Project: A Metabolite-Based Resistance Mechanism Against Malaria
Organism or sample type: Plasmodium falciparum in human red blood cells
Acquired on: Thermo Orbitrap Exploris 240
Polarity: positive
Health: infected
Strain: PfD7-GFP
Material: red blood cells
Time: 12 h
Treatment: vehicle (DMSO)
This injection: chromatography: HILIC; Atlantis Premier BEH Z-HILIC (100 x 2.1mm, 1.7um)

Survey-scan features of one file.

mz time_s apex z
94.045 1004 3.1e5 -
760.599 1004 2.8e5 -
895.936 1004 2.8e5 -
804.364 1004 2.8e5 -
423.954 1004 2.4e5 -
849.939 1004 2.3e5 -
846.052 1004 1.9e5 3
759.700 1005 5.5e5 -
844.109 1005 5.1e5 -
337.969 1005 3.5e5 -
723.286 1005 3.4e5 -
846.109 1005 3.4e5 -
887.349 1005 3.1e5 -
857.769 1005 3.0e5 -
848.718 1005 2.8e5 -
759.949 1005 2.6e5 -
795.947 1005 2.1e5 -
887.761 1005 2.0e5 -
799.579 1006 5.1e5 1
894.821 1006 4.0e5 -
846.274 1006 3.7e5 -
800.787 1006 3.5e5 -
844.830 1006 3.5e5 3
893.644 1006 3.5e5 -
890.292 1006 3.4e5 -
893.703 1006 2.9e5 -
801.997 1006 2.8e5 -
803.418 1006 2.6e5 -
846.440 1006 2.5e5 -
894.938 1006 1.8e5 -
842.944 1007 5.3e5 -
892.468 1007 4.8e5 -
837.942 1007 4.6e5 -
800.472 1007 3.9e5 -
839.942 1007 3.5e5 -
797.843 1007 3.4e5 -
843.220 1007 3.2e5 1
894.880 1007 3.0e5 -
798.737 1007 2.6e5 -
847.160 1007 2.4e5 -
758.751 1007 2.2e5 -
801.736 1007 2.2e5 -
889.407 1007 2.0e5 -
851.443 1007 1.9e5 -
798.000 1008 4.8e5 -
798.578 1008 4.7e5 -
228.195 1008 3.9e5 -
893.760 1008 3.4e5 -
723.335 1008 2.9e5 -
887.880 1008 2.7e5 -
801.945 1008 2.3e5 -
802.261 1008 2.1e5 -
850.502 1009 3.8e5 -
723.240 1009 2.8e5 -
887.466 1009 2.7e5 -
797.736 1009 2.2e5 -
803.574 1009 2.0e5 -
847.109 1009 1.9e5 -
847.497 1009 1.7e5 -
797.684 1010 4.1e5 -
756.550 1010 2.9e5 -
845.773 1010 2.1e5 -
803.364 1010 1.9e5 -
836.886 1010 1.8e5 2
805.893 1010 1.6e5 -
844.941 1011 4.7e5 3
799.631 1011 3.5e5 -
839.554 1011 3.3e5 -
793.997 1011 3.0e5 -
779.336 1011 2.3e5 -
794.366 1011 2.3e5 -
798.945 1011 2.2e5 -
798.999 1011 2.2e5 -
896.526 1011 2.1e5 -
802.574 1011 2.1e5 -
836.996 1011 2.0e5 3
885.632 1011 2.0e5 -
837.721 1011 1.9e5 -
795.156 1011 1.7e5 -
765.352 1011 1.6e5 -
798.790 1011 1.3e5 -
796.000 1012 3.0e5 -
847.885 1012 3.0e5 -
887.937 1012 2.7e5 -
858.282 1012 2.7e5 -
836.941 1012 1.8e5 -
896.585 1012 1.5e5 -
758.250 1013 4.4e5 -
891.646 1013 4.3e5 -
839.165 1013 3.4e5 -
795.472 1013 2.9e5 -
839.721 1013 2.2e5 -
755.298 1013 1.4e5 -
800.049 1013 3.4e5 -
839.109 1013 2.4e5 -
837.830 1013 2.2e5 -
799.838 1013 1.7e5 -
850.057 1013 1.5e5 2
813.216 1014 3.3e5 -
794.947 1014 2.9e5 -
888.998 1014 2.3e5 -
756.951 1014 2.3e5 -
885.742 1014 2.2e5 -
762.398 1014 1.8e5 -
886.468 1014 1.6e5 -
188.128 1014 1.1e5 -
721.478 1015 4.5e5 -
759.601 1015 3.8e5 -
837.885 1015 3.5e5 -
838.499 1015 2.7e5 -
802.313 1015 2.6e5 -
757.752 1015 2.5e5 -
801.418 1015 2.4e5 -
889.468 1015 2.4e5 -
796.684 1015 2.0e5 -
887.527 1015 1.4e5 -
794.209 1016 3.1e5 -
895.464 1016 2.6e5 -
799.736 1016 2.4e5 -
755.050 1016 2.3e5 -
896.817 1016 1.8e5 -
849.497 1016 1.3e5 -
796.105 1017 5.0e5 -
723.431 1017 4.2e5 -
805.687 1017 3.7e5 -
779.700 1017 3.0e5 -
799.892 1017 2.6e5 -
760.649 1017 2.3e5 -
892.880 1017 2.1e5 -
760.199 1017 2.0e5 -
801.205 1017 1.8e5 -
688.592 1017 1.7e5 -
840.777 1018 2.5e5 -
845.940 1018 2.1e5 -
848.439 1018 1.7e5 -
760.099 1018 1.3e5 -
839.610 1019 4.1e5 -
890.117 1019 3.2e5 -
797.736 1019 2.8e5 -
813.321 1019 2.5e5 -
840.832 1019 2.3e5 -
756.701 1019 2.1e5 -
845.551 1019 2.0e5 -
758.001 1019 1.4e5 -
723.145 1020 3.9e5 -
794.050 1020 3.2e5 -
805.741 1020 2.7e5 -
779.517 1020 2.6e5 -
88.574 1020 2.0e5 -
779.791 1020 1.9e5 -
723.240 1021 4.9e5 -
840.888 1021 4.4e5 -
846.885 1021 3.8e5 -
794.631 1021 3.7e5 -
779.427 1021 2.5e5 -
802.155 1021 2.3e5 -
805.794 1021 2.3e5 -
813.373 1021 2.2e5 -
794.155 1021 2.0e5 -
892.820 1021 1.8e5 -
723.192 1021 1.7e5 -
88.586 1021 1.4e5 -
889.999 1022 4.4e5 -
891.527 1022 2.8e5 -
64.016 1022 2.7e5 -
894.584 1022 2.7e5 -
800.366 1022 2.6e5 -
793.945 1022 2.5e5 -
887.175 1022 2.4e5 -
756.650 1022 1.8e5 -
779.883 1022 1.5e5 -
93.501 1022 1.5e5 -
888.764 1022 1.2e5 -
838.164 1023 4.3e5 -
841.999 1023 3.5e5 -
857.469 1023 3.1e5 -
755.099 1023 2.7e5 -
891.704 1023 2.5e5 -
795.526 1023 2.5e5 -
888.940 1023 2.3e5 -
840.055 1023 2.0e5 -
93.464 1023 1.9e5 -
795.052 1023 1.9e5 -
848.107 1023 1.9e5 -
813.269 1023 1.8e5 -
894.643 1023 1.8e5 -
836.833 1023 1.2e5 -
841.888 1024 3.9e5 -
800.208 1024 3.7e5 -
838.275 1024 3.0e5 -
858.282 1024 2.6e5 -
798.684 1024 2.6e5 -
837.552 1024 2.3e5 -
765.455 1024 1.8e5 -
758.101 1024 1.8e5 -
794.313 1024 1.6e5 -
890.058 1024 3.5e5 -
799.945 1024 3.5e5 -
756.500 1024 3.1e5 -
858.170 1024 3.0e5 -
847.052 1024 2.8e5 -
850.170 1024 2.7e5 -
813.058 1024 2.7e5 -
754.499 1024 2.3e5 -
88.568 1024 2.1e5 -
756.601 1024 2.0e5 -
885.522 1024 1.7e5 -
840.610 1025 5.2e5 -
799.997 1025 4.1e5 -
839.722 1025 3.4e5 -
891.410 1025 2.8e5 -
721.097 1025 2.7e5 -
779.335 1025 2.4e5 -
845.662 1025 2.4e5 -
723.431 1025 2.3e5 -
886.408 1025 2.1e5 -
802.575 1025 2.1e5 -
759.997 1025 2.0e5 -
846.218 1025 1.8e5 -
850.614 1025 1.8e5 -
888.586 1025 1.6e5 -
796.578 1025 1.5e5 -
897.994 1025 1.4e5 -
844.273 1026 5.3e5 -
757.001 1026 4.8e5 -
721.526 1026 3.9e5 -
858.395 1026 3.0e5 -
754.948 1026 2.0e5 -
757.752 1026 2.0e5 -
723.049 1026 1.9e5 -
895.466 1026 1.8e5 -
889.115 1026 1.3e5 -
839.777 1027 3.0e5 1
799.892 1027 2.8e5 -
887.233 1027 2.5e5 -
836.888 1027 1.5e5 3
846.438 1027 1.2e5 -
894.349 1028 4.0e5 -
800.313 1028 3.4e5 -
805.476 1028 2.8e5 -
888.468 1028 2.1e5 -
847.940 1028 1.8e5 -
760.047 1028 1.7e5 -
885.349 1028 1.6e5 -
801.523 1028 1.6e5 -
845.220 1028 1.6e5 -
98.968 1028 1.5e5 -
88.550 1028 1.4e5 -
838.331 1029 3.6e5 -
796.526 1029 3.4e5 -
756.450 1029 3.1e5 -
800.417 1029 3.1e5 1
839.666 1029 2.4e5 -
896.584 1029 2.3e5 -
184.073 1029 2.0e5 -
837.497 1029 1.9e5 -
779.699 1029 1.8e5 -
762.248 1029 1.5e5 -
762.198 1029 1.3e5 -
896.937 1029 1.3e5 -
759.899 1029 1.3e5 -
796.368 1030 5.1e5 -
889.645 1030 5.0e5 -
850.337 1030 4.6e5 -
802.365 1030 4.4e5 -
799.838 1030 3.0e5 -
887.526 1030 3.0e5 -
850.669 1030 2.2e5 -
893.585 1030 2.1e5 -
721.049 1030 2.0e5 -
888.646 1030 1.3e5 -
794.683 1031 3.3e5 -
892.938 1031 3.1e5 -
838.610 1031 2.7e5 -
795.211 1031 2.4e5 -
887.880 1031 2.3e5 -
795.261 1031 2.2e5 -
800.787 1031 2.0e5 -
857.770 1031 2.0e5 -
839.331 1032 3.9e5 -
757.652 1032 3.8e5 -
844.218 1032 3.5e5 -
850.448 1032 3.4e5 -
892.997 1032 2.8e5 -
843.001 1032 2.6e5 -
888.409 1032 2.6e5 -
846.773 1032 2.4e5 -
759.750 1032 2.2e5 -
794.420 1032 1.8e5 -
887.586 1032 1.8e5 -
799.735 1032 1.8e5 -
688.457 1032 1.5e5 -
93.507 1032 1.2e5 -
795.101 1032 1.2e5 -
98.981 1032 1.2e5 -
894.290 1033 3.7e5 -
839.442 1033 3.7e5 3
721.430 1033 3.6e5 -
805.688 1033 3.2e5 -
839.887 1033 2.7e5 -
837.330 1033 2.6e5 2
779.792 1033 2.6e5 -
757.702 1033 2.5e5 -
795.946 1033 2.5e5 -
798.893 1033 2.3e5 -
846.997 1033 2.3e5 -
779.608 1033 2.3e5 -
887.939 1033 2.2e5 -
723.383 1033 2.2e5 -
858.337 1033 2.2e5 -
794.053 1033 1.9e5 -
795.893 1033 1.9e5 -
88.556 1033 1.9e5 -
754.949 1033 1.7e5 -
893.175 1034 4.3e5 -
894.231 1034 3.6e5 -
858.227 1034 3.2e5 -
798.999 1034 2.9e5 -
893.411 1034 2.8e5 -
836.387 1034 2.8e5 -
892.879 1034 2.5e5 -
888.880 1034 2.4e5 -
793.840 1034 2.3e5 -
760.098 1034 2.2e5 -
889.058 1034 2.1e5 -
843.219 1034 2.1e5 -
758.250 1034 2.1e5 -
98.961 1034 1.3e5 -
844.497 1035 4.9e5 2
759.251 1035 4.7e5 1
799.786 1035 3.9e5 -
844.607 1035 3.9e5 -
893.057 1035 3.2e5 -
758.150 1035 3.2e5 -
857.569 1035 2.8e5 -
759.702 1035 2.6e5 -
88.562 1035 2.4e5 -
896.408 1035 2.4e5 -
840.055 1035 2.4e5 -
837.720 1035 2.4e5 2
886.292 1035 2.3e5 -
893.818 1035 1.8e5 -
846.272 1035 1.8e5 -
756.650 1035 1.7e5 -
795.420 1035 1.6e5 -
805.582 1035 3.9e5 -
844.718 1035 3.1e5 1
688.548 1035 3.0e5 -
889.527 1035 2.6e5 -
896.525 1035 2.6e5 -
843.165 1035 2.2e5 -
756.400 1035 2.2e5 -
858.115 1035 2.0e5 -
889.410 1035 1.5e5 -
93.457 1035 1.2e5 -
799.051 1036 3.8e5 -
842.944 1036 3.1e5 -
723.287 1036 2.8e5 -
795.579 1036 2.8e5 -
889.176 1036 2.6e5 -
896.642 1036 2.5e5 -
896.821 1036 2.5e5 -
794.367 1036 2.3e5 -
795.314 1036 2.3e5 -
894.583 1036 2.2e5 -
845.438 1036 2.2e5 -
857.670 1036 2.1e5 -
760.147 1036 2.1e5 -
837.108 1036 2.1e5 -
800.682 1036 1.7e5 -
98.974 1036 1.6e5 -
759.798 1036 1.5e5 -
836.053 1036 1.5e5 -
889.231 1036 1.5e5 -
893.877 1037 3.5e5 -
890.294 1037 2.7e5 -
794.156 1037 2.7e5 -
892.646 1037 2.5e5 -
846.606 1037 2.5e5 2
798.737 1037 2.1e5 -
794.261 1037 1.7e5 -
847.164 1037 1.5e5 -
794.316 1037 1.5e5 -
846.387 1037 1.2e5 -
882.466 1037 1.1e5 -
798.158 1038 4.9e5 -
894.113 1038 4.4e5 -
891.587 1038 4.3e5 -
844.329 1038 3.8e5 -
800.155 1038 3.4e5 -
799.944 1038 3.1e5 -
894.407 1038 3.0e5 -
893.761 1038 2.9e5 -
758.651 1038 2.8e5 2
846.830 1038 2.6e5 -
721.096 1038 2.6e5 -
838.554 1038 2.4e5 -
794.946 1038 2.3e5 -
805.741 1038 2.3e5 -
796.000 1038 2.1e5 -
